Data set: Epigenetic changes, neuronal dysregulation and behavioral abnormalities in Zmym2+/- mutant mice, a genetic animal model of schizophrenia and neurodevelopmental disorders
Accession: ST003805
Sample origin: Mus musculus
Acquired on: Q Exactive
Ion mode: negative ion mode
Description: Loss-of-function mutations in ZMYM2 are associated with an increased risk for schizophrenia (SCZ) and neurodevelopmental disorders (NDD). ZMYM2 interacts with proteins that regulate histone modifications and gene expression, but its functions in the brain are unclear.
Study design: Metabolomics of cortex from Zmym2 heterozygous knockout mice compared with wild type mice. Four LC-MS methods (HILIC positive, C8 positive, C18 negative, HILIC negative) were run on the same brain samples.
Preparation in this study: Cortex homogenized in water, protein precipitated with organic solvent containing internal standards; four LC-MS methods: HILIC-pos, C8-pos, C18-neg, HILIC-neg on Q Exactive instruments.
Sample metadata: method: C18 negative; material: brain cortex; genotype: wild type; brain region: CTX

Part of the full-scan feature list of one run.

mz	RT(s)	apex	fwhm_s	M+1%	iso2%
90.009	1175	4.9e5	1	-	-
139.015	1175	3.3e5	6	-	-
149.976	1175	2.8e5	2	-	-
107.996	1176	2.8e5	6	-	-
107.036	1176	1.1e6	2	7	8
90.009	1176	4.9e5	1	-	-
214.070	1176	2.5e5	5	9	-
107.036	1177	2.1e6	1	4	4
145.052	1177	1.4e6	1	6	-
83.025	1177	9.7e5	2	3	-
130.041	1177	7.5e5	1	11	22
157.052	1177	6.3e5	1	10	-
213.078	1177	6.0e5	6	-	-
172.063	1177	5.8e5	1	-	-
116.025	1177	5.7e5	1	-	-
133.052	1177	5.7e5	2	6	-
120.057	1177	5.2e5	2	-	-
118.041	1177	4.6e5	1	-	-
92.025	1177	4.3e5	1	-	-
132.057	1177	3.7e5	3	-	-
91.030	1177	3.5e5	1	-	-
156.012	1177	3.5e5	5	-	-
117.021	1177	3.3e5	1	-	-
147.068	1177	3.0e5	2	-	-
186.078	1177	2.9e5	1	-	-
171.067	1177	2.7e5	2	12	-
118.005	1177	2.6e5	9	-	-
213.089	1177	2.6e5	1	12	-
158.047	1177	2.5e5	1	-	-
159.067	1177	2.4e5	2	-	-
155.036	1177	2.4e5	1	-	-
83.025	1178	6.4e5	1	-	-
133.052	1178	2.7e5	2	-	-
107.037	1178	7.1e5	2	-	-
131.036	1179	1.0e6	1	-	-
116.025	1179	2.2e5	1	-	-
146.011	1180	8.8e5	2	-	-
136.891	1180	8.4e5	7	-	-
136.891	1181	6.3e5	7	-	-
90.010	1183	4.2e5	1	-	-
131.036	1184	1.2e6	1	-	-
107.036	1184	1.1e6	1	-	-
145.052	1184	6.0e5	1	-	-
133.052	1184	3.8e5	1	-	-
130.041	1184	3.5e5	1	-	-
172.063	1184	3.0e5	1	-	-
146.011	1185	9.2e5	6	-	-
107.036	1185	8.9e5	1	-	-
90.010	1185	4.3e5	2	-	-
131.036	1185	1.8e6	1	8	1
157.052	1185	5.3e5	1	-	-
172.063	1185	3.6e5	1	-	-
155.036	1185	3.3e5	1	-	-
116.025	1185	2.8e5	1	-	-
171.067	1185	2.7e5	1	15	-
114.010	1185	2.3e5	1	-	-
92.025	1187	3.2e5	2	-	-
146.011	1188	9.2e5	1	-	-
131.036	1188	1.8e6	3	-	-
157.052	1188	5.8e5	2	8	-
155.036	1188	4.0e5	1	-	-
114.010	1188	3.4e5	1	-	-
171.067	1188	3.0e5	3	-	-
107.996	1188	2.8e5	6	-	-
182.047	1188	2.2e5	2	-	-
130.041	1189	8.0e5	3	8	-
90.009	1189	7.6e5	1	-	-
83.025	1189	7.5e5	2	-	-
116.025	1189	5.4e5	1	5	-
133.052	1189	5.3e5	5	-	-
120.057	1189	5.2e5	4	-	-
141.020	1189	4.4e5	1	5	-
172.063	1189	4.3e5	4	-	-
91.030	1189	3.3e5	2	-	-
132.057	1189	3.3e5	5	-	-
147.068	1189	2.7e5	5	-	-
213.089	1189	2.6e5	4	-	-
186.078	1189	2.4e5	5	-	-
159.067	1189	2.2e5	5	-	-
146.011	1191	1.0e6	3	-	-
121.029	1191	5.8e5	13	-	-
107.036	1191	1.7e6	2	4	7
107.037	1192	6.3e5	1	-	-
155.036	1192	3.0e5	2	-	-
141.020	1192	2.7e5	1	-	-
114.010	1192	2.4e5	2	-	-
116.025	1193	3.5e5	2	-	-
107.036	1193	1.1e6	2	-	-
149.989	1193	6.2e5	3	-	-
150.004	1193	2.2e5	2	-	-
145.052	1193	1.0e6	2	-	-
107.044	1193	7.3e5	2	-	-
118.041	1193	3.7e5	2	-	-
91.030	1193	2.5e5	2	-	-
150.012	1194	2.5e5	2	-	-
149.989	1195	5.4e5	6	-	-
131.036	1196	1.8e6	1	-	-
145.052	1196	7.7e5	2	-	-
90.009	1196	7.0e5	1	-	-
130.041	1196	7.0e5	1	-	-
157.052	1196	5.5e5	1	-	-
172.063	1196	4.5e5	1	-	-
116.025	1196	4.2e5	1	-	-
155.036	1196	2.9e5	1	-	-
118.041	1196	2.8e5	1	-	-
141.020	1196	2.5e5	2	-	-
91.030	1196	2.4e5	1	-	-
92.025	1196	2.2e5	1	-	-
121.029	1197	4.1e5	1	-	-
107.044	1199	8.2e5	1	-	-
